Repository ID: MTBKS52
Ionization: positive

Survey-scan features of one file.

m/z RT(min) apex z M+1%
165.970 7.00 3.0e0 - -
110.019 7.01 2.5e1 - -
115.966 7.02 1.9e1 - -
114.969 7.02 1.4e1 - -
253.920 7.03 3.0e0 - -
840.209 7.04 3.0e0 - -
102.096 7.04 7.1e0 - -
143.036 7.04 5.1e0 - -
182.983 7.05 1.7e1 - -
169.979 7.05 1.6e1 - -
112.956 7.05 1.3e1 - -
140.997 7.07 7.1e0 - -
100.013 7.07 6.1e0 - -
131.968 7.07 4.1e0 - -
171.994 7.09 1.7e1 - -
126.960 7.09 8.1e0 - -
158.002 7.09 1.4e1 - -
110.515 7.09 3.0e0 - -
167.981 7.11 3.0e0 - -
387.157 7.12 1.0e1 - -
307.095 7.13 1.9e1 - -
385.154 7.14 2.8e1 - -
149.134 7.14 1.5e1 - -
367.155 7.14 7.1e0 - -
266.059 7.15 3.4e1 - -
177.125 7.15 1.3e1 - -
387.157 7.15 1.0e1 - -
239.183 7.15 5.8e0 - -
264.071 7.15 4.1e0 - -
135.084 7.15 3.0e0 - -
383.157 7.15 3.4e1 - -
267.068 7.15 1.2e1 - -
101.505 7.16 4.1e0 - -
151.948 7.16 3.0e0 - -
102.093 7.17 1.1e1 - -
143.960 7.17 1.1e1 - -
159.124 7.17 7.1e0 - -
111.988 7.18 2.4e1 - -
135.114 7.18 8.1e0 - -
141.001 7.18 8.1e0 - -
159.964 7.19 1.5e1 - -
112.965 7.20 1.9e1 - -
100.507 7.20 1.6e1 - -
152.990 7.20 4.1e0 - -
311.214 7.20 3.0e0 - -
140.968 7.21 1.1e1 - -
169.976 7.22 1.7e1 - -
235.164 7.23 6.1e0 - -
124.951 7.23 3.0e0 - -
117.963 7.25 8.1e0 - -
101.007 7.25 6.1e0 - -
185.994 7.25 4.1e0 - -
137.960 7.26 5.1e0 - -
102.129 7.26 3.0e0 - -
201.002 7.26 1.6e1 - -
117.929 7.26 4.1e0 - -
139.022 7.27 4.1e0 - -
139.983 7.28 1.7e1 - -
147.970 7.28 6.2e0 - -
112.521 7.29 8.1e0 - -
100.009 7.29 7.3e0 - -
124.957 7.29 5.1e0 - -
102.092 7.30 1.0e1 - -
1702.612 7.30 3.0e0 - -
176.970 7.31 4.1e0 - -
169.979 7.31 1.9e1 - -
115.965 7.31 1.7e1 - -
156.979 7.33 1.5e1 - -
154.996 7.34 2.8e1 - -
111.983 7.35 2.8e1 - -
158.000 7.35 1.4e1 - -
201.011 7.35 9.1e0 - -
226.174 7.35 7.8e0 - -
156.967 7.37 1.1e1 - -
102.014 7.37 8.1e0 - -
101.075 7.37 4.1e0 - -
149.948 7.38 1.0e1 - -
176.970 7.38 9.1e0 - -
185.986 7.38 7.1e0 - -
396.237 7.38 6.1e0 - -
1045.383 7.38 2.0e0 - -
241.886 7.39 1.5e1 - -
238.943 7.39 3.0e0 - -
148.967 7.39 3.0e0 - -
213.881 7.40 3.0e0 - -
110.020 7.42 2.7e1 - -
139.990 7.42 1.7e1 - -
158.004 7.42 1.9e1 - -
147.974 7.42 3.0e0 - -
145.935 7.43 2.0e1 - -
171.997 7.43 1.5e1 - -
112.956 7.43 1.3e1 - -
146.982 7.43 3.0e0 - -
143.966 7.44 1.4e1 - -
154.987 7.46 1.6e1 - -
102.011 7.46 5.1e0 - -
105.069 7.46 3.0e0 - -
140.997 7.47 7.8e0 - -
101.506 7.47 5.1e0 - -
102.091 7.48 8.1e0 - -
165.128 7.48 2.0e1 - -
113.014 7.48 7.1e0 - -
324.101 7.49 6.4e0 - -
154.991 7.51 2.6e1 - -
117.964 7.51 8.1e0 - -
137.990 7.51 4.9e0 - -
127.965 7.52 8.1e0 - -
187.959 7.52 5.1e0 - -
177.127 7.53 1.3e1 - -
323.082 7.53 1.7e1 - -
130.009 7.53 7.1e0 - -
112.523 7.53 5.1e0 - -
143.962 7.54 1.0e1 - -
196.143 7.54 9.1e0 - -
183.987 7.54 4.1e0 - -
385.169 7.55 3.2e1 - -
111.987 7.55 2.2e1 - -
158.007 7.55 1.7e1 - -
147.121 7.55 1.2e1 - -
612.303 7.56 1.1e1 - -
284.969 7.56 5.1e0 - -
266.061 7.58 2.9e1 - -
154.995 7.58 2.5e1 - -
353.236 7.58 2.5e1 - -
145.928 7.59 1.1e1 - -
115.968 7.59 2.2e1 - -
159.969 7.61 2.0e1 - -
102.096 7.61 5.1e0 - -
426.176 7.61 5.1e0 - -
182.987 7.62 1.9e1 - -
131.972 7.62 6.1e0 - -
135.117 7.64 1.5e1 - -
107.088 7.64 5.1e0 - -
149.134 7.64 1.9e1 - -
195.142 7.65 2.6e1 - -
149.959 7.65 8.1e0 - -
137.132 7.66 1.7e1 - -
177.122 7.66 7.1e0 - -
598.312 7.67 3.5e1 - -
119.088 7.67 1.9e1 - -
130.011 7.67 6.1e0 - -
309.107 7.68 1.8e1 - -
180.148 7.69 3.0e1 - -
273.084 7.69 1.8e1 - -
266.064 7.69 1.6e1 - -
239.073 7.69 1.5e1 - -
143.965 7.69 1.1e1 - -
198.158 7.69 9.1e0 - -
102.011 7.69 4.1e0 - -
182.983 7.70 2.1e1 - -
149.135 7.70 5.1e0 - -
199.993 7.71 7.1e0 - -
368.008 7.71 4.1e0 - -
100.957 7.71 3.0e0 - -
110.021 7.72 2.5e1 - -
114.970 7.72 1.3e1 - -
110.520 7.72 8.1e0 - -
467.274 7.72 5.8e0 - -
158.002 7.73 1.5e1 - -
274.860 7.73 8.5e0 - -
129.957 7.73 3.0e0 - -
153.123 7.73 3.0e0 - -
102.090 7.74 7.8e0 - -
133.106 7.75 1.0e1 - -
101.008 7.75 5.1e0 - -
139.986 7.76 2.5e1 - -
268.079 7.76 1.7e1 - -
156.968 7.76 1.6e1 - -
113.021 7.76 1.1e1 - -
125.960 7.76 2.0e0 - -
143.959 7.77 1.2e1 - -
255.233 7.77 3.0e0 - -
139.026 7.79 3.0e0 - -
258.890 7.82 1.5e1 - -
149.953 7.82 6.3e0 - -
111.981 7.83 2.4e1 - -
241.888 7.83 1.5e1 - -
171.991 7.84 1.8e1 - -
111.517 7.84 1.1e1 - -
112.960 7.86 1.4e1 - -
102.092 7.86 7.2e0 - -
129.954 7.86 6.1e0 - -
640.230 7.86 6.1e0 - -
124.956 7.86 4.1e0 - -
101.970 7.86 3.0e0 - -
146.983 7.86 3.0e0 - -
184.993 7.86 1.5e1 - -
567.315 7.88 3.6e1 - -
142.957 7.88 4.2e0 - -
154.991 7.89 3.1e1 - -
169.986 7.89 1.8e1 - -
449.261 7.89 5.1e0 - -
171.155 7.89 4.1e0 - -
144.995 7.90 6.2e0 - -
531.316 7.92 1.7e1 - -
100.509 7.92 2.1e1 - -
602.379 7.92 9.0e0 - -
485.283 7.92 7.1e0 - -
100.011 7.92 6.2e0 - -
101.013 7.92 3.0e0 - -
125.964 7.93 5.1e0 - -
260.896 7.93 3.0e0 - -
144.989 7.93 3.0e0 - -
108.962 7.94 3.0e0 - -
241.889 7.95 2.2e1 - -
199.992 7.95 7.5e0 - -
117.933 7.95 7.1e0 - -
102.511 7.95 3.0e0 - -
201.008 7.96 1.4e1 - -
117.961 7.97 1.0e1 - -
683.276 7.97 3.0e0 - -
122.956 7.97 2.0e0 - -
567.313 7.97 2.9e1 - -
565.269 7.97 3.0e0 - -
101.504 7.98 5.5e0 - -
158.005 7.99 1.7e1 - -
283.239 7.99 9.7e0 - -
143.043 7.99 5.1e0 - -
154.996 8.00 2.3e1 - -
111.980 8.00 2.2e1 - -
113.018 8.00 8.1e0 - -
145.934 8.01 1.7e1 - -
102.087 8.01 7.1e0 - -
260.969 8.01 3.0e0 - -
240.894 8.01 3.0e0 - -
102.128 8.02 6.1e0 - -
147.968 8.02 9.8e0 - -
199.988 8.02 8.1e0 - -
531.297 8.02 7.1e0 - -
114.018 8.02 4.1e0 - -
144.986 8.02 4.1e0 - -
282.918 8.02 3.0e0 - -
113.013 8.03 1.0e1 - -
639.250 8.03 1.0e1 - -
112.516 8.04 1.3e1 - -
139.025 8.04 5.1e0 - -
143.963 8.05 1.7e1 - -
303.886 8.05 1.2e1 - -
117.969 8.05 7.1e0 - -
110.519 8.05 6.1e0 - -
126.958 8.05 5.1e0 - -
111.985 8.06 2.6e1 - -
156.960 8.06 8.0e0 - -
165.986 8.07 9.1e0 - -
100.013 8.08 7.1e0 - -
1324.165 8.08 2.0e0 - -
115.967 8.08 2.2e1 - -
172.986 8.08 7.0e0 - -
153.128 8.08 3.0e0 - -
111.522 8.09 1.5e1 - -
149.024 8.09 6.1e0 - -
113.016 8.11 1.1e1 - -
171.991 8.12 1.4e1 - -
153.981 8.12 9.1e0 - -
467.271 8.15 8.1e0 - -
102.009 8.15 6.1e0 - -
213.874 8.16 3.0e0 - -
139.988 8.17 2.7e1 - -
128.032 8.17 3.7e0 - -
100.012 8.18 1.0e1 - -
145.934 8.19 2.0e1 - -
184.984 8.19 1.9e1 - -
171.998 8.19 1.5e1 - -
112.513 8.21 7.1e0 - -
153.960 8.22 3.6e0 - -
113.016 8.23 1.2e1 - -
130.003 8.23 8.1e0 - -
116.974 8.23 3.0e0 - -
100.969 8.23 2.0e0 - -
114.975 8.24 1.3e1 - -
102.032 8.24 9.7e0 - -
182.986 8.25 2.3e1 - -
115.964 8.25 1.9e1 - -
258.887 8.25 1.6e1 - -
102.090 8.25 8.1e0 - -
111.983 8.26 2.7e1 - -
110.516 8.26 3.0e0 - -
142.985 8.27 1.0e1 - -
101.078 8.27 5.1e0 - -
100.510 8.28 2.4e1 - -
171.997 8.28 1.6e1 - -
146.976 8.29 8.1e0 - -
275.891 8.29 8.1e0 - -
159.967 8.30 1.5e1 - -
131.975 8.30 6.1e0 - -
110.021 8.31 3.2e1 - -
117.959 8.31 1.2e1 - -
111.522 8.32 1.7e1 - -
101.009 8.33 4.1e0 - -
636.224 8.34 3.0e0 - -
512.837 8.34 3.0e0 - -
117.934 8.35 8.2e0 - -
213.896 8.35 4.1e0 - -
101.512 8.35 4.1e0 - -
100.506 8.35 2.3e1 - -
241.881 8.35 1.9e1 - -
127.968 8.35 5.1e0 - -
166.979 8.35 3.0e0 - -
157.037 8.35 3.0e0 - -
139.992 8.37 2.2e1 - -
159.964 8.37 1.5e1 - -
142.991 8.37 1.0e1 - -
258.891 8.38 2.1e1 - -
102.013 8.38 9.1e0 - -
256.915 8.38 3.0e0 - -
143.963 8.40 1.5e1 - -
241.891 8.41 2.1e1 - -
102.092 8.41 6.2e0 - -
213.891 8.41 5.1e0 - -
262.853 8.41 3.0e0 - -
110.017 8.42 3.0e1 - -
101.506 8.42 6.1e0 - -
100.509 8.43 2.1e1 - -
115.965 8.43 2.1e1 - -
182.990 8.43 1.9e1 - -
148.984 8.43 2.0e0 - -
110.519 8.44 6.1e0 - -
112.958 8.46 1.9e1 - -
182.984 8.46 1.9e1 - -
101.011 8.46 4.1e0 - -
169.979 8.46 2.1e1 - -
171.995 8.47 1.8e1 - -
112.518 8.49 1.1e1 - -
111.986 8.50 2.8e1 - -
139.989 8.50 2.8e1 - -
143.958 8.50 1.8e1 - -
131.965 8.50 9.2e0 - -
187.958 8.50 9.1e0 - -
127.963 8.50 4.2e0 - -
130.004 8.51 7.0e0 - -
140.993 8.52 1.1e1 - -
102.009 8.52 6.1e0 - -
100.511 8.53 2.2e1 - -
102.033 8.53 6.1e0 - -
165.983 8.54 7.7e0 - -
117.962 8.55 9.2e0 - -
113.012 8.57 1.1e1 - -
117.935 8.57 9.1e0 - -
265.096 8.57 7.1e0 - -
190.946 8.57 2.0e0 - -
114.974 8.58 1.1e1 - -
124.961 8.58 4.1e0 - -
139.991 8.59 2.2e1 - -
131.975 8.60 9.4e0 - -
102.091 8.61 4.1e0 - -
102.507 8.61 3.0e0 - -
370.832 8.61 3.0e0 - -
475.312 8.61 2.0e0 - -
179.080 8.61 2.0e0 - -
100.507 8.62 2.1e1 - -
114.978 8.62 5.1e0 - -
184.987 8.63 2.1e1 - -
142.960 8.63 9.3e0 - -
303.888 8.63 1.3e1 - -
100.011 8.63 7.8e0 - -
178.992 8.63 3.0e0 - -
213.889 8.64 5.1e0 - -
111.983 8.65 3.3e1 - -
158.003 8.65 1.6e1 - -
109.522 8.65 4.1e0 - -
154.992 8.66 2.3e1 - -
159.968 8.66 1.9e1 - -
111.523 8.66 1.4e1 - -
102.014 8.66 8.7e0 - -
124.953 8.66 5.9e0 - -
138.984 8.67 4.1e0 - -
178.992 8.68 3.0e0 - -
102.086 8.68 9.1e0 - -
131.938 8.68 3.0e0 - -
149.026 8.68 3.0e0 - -
182.984 8.69 1.9e1 - -
243.891 8.69 8.1e0 - -
242.889 8.70 7.1e0 - -
101.505 8.70 5.1e0 - -
100.510 8.72 2.7e1 - -
112.956 8.72 2.1e1 - -
171.995 8.74 2.2e1 - -
129.954 8.74 5.1e0 - -
139.987 8.74 2.0e1 - -
213.895 8.74 7.1e0 - -
152.999 8.74 5.1e0 - -
117.957 8.75 1.0e1 - -
159.966 8.76 1.2e1 - -
201.007 8.76 1.0e1 - -
124.956 8.76 4.1e0 - -
111.984 8.77 2.5e1 - -
154.994 8.79 2.2e1 - -
153.978 8.79 8.5e0 - -
169.980 8.80 2.0e1 - -
143.960 8.81 1.9e1 - -
131.966 8.81 7.1e0 - -
111.518 8.82 1.7e1 - -
112.964 8.82 1.5e1 - -
100.013 8.82 1.0e1 - -
125.965 8.82 7.1e0 - -
101.505 8.83 5.1e0 - -
140.992 8.85 1.4e1 - -
137.993 8.85 6.1e0 - -
159.970 8.85 1.7e1 - -
142.990 8.85 8.1e0 - -
